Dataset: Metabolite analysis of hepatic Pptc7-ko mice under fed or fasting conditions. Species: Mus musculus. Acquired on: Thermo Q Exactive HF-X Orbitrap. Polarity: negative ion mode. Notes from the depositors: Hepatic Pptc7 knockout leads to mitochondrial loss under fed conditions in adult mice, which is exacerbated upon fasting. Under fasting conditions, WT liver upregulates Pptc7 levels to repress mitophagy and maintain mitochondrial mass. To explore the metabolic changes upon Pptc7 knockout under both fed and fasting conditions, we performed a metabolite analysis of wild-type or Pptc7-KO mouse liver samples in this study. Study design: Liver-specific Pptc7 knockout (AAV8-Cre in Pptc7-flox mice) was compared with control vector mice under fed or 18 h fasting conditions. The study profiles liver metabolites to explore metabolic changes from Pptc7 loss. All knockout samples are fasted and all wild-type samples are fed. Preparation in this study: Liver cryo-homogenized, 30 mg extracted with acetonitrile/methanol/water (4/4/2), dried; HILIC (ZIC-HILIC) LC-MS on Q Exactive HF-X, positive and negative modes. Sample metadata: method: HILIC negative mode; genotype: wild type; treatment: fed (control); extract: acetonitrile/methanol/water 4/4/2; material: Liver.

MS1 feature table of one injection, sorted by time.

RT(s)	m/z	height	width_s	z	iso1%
1283	116.0244	1.3e6	22	-	-
1284	114.9352	1.0e6	4	-	-
1285	120.0373	8.2e5	11	-	-
1286	84.9501	1.5e6	8	-	-
1286	73.0284	1.1e6	187	-	-
1288	140.9854	8.3e5	4	-	-
1290	84.9501	1.2e6	4	-	-
1291	101.0233	1.3e6	17	-	-
1291	124.0006	1.1e6	10	-	-
1292	112.0506	1.2e6	18	-	-
1292	154.8758	1.1e6	8	-	-
1292	140.9075	8.9e5	8	-	-
1292	146.8496	6.7e5	9	-	-
1292	140.9853	7.9e5	3	-	-
1293	169.9279	4.9e5	70	-	-
1294	114.9353	1.3e6	10	-	-
1295	112.9845	8.3e5	8	-	-
1296	73.0284	1.4e6	9	-	-
1296	101.0233	1.3e6	4	-	-
1296	155.1242	7.7e5	10	-	-
1296	141.1230	5.9e5	11	-	-
1297	112.9845	8.7e5	2	-	-
1298	167.9309	1.5e6	77	-	-
1298	114.9352	1.1e6	4	-	-
1298	88.0393	9.8e5	17	-	-
1298	116.0244	1.5e6	9	-	-
1298	124.0006	1.3e6	8	-	-
1298	128.0343	1.2e6	9	-	-
1298	120.0373	6.3e5	4	-	-
1302	116.0244	1.5e6	4	-	-
1302	101.0597	5.3e5	24	-	-
1302	112.9846	1.1e6	2	-	-
1303	91.0291	1.3e6	181	-	-
1305	114.9353	9.5e5	4	-	-
1308	114.9353	1.0e6	5	-	-
1308	128.0343	1.4e6	10	-	-
1309	101.0597	5.6e5	4	-	-
1312	96.0080	6.5e5	23	-	-
1312	98.9480	6.9e5	6	-	-
1315	88.0393	6.9e5	3	-	-
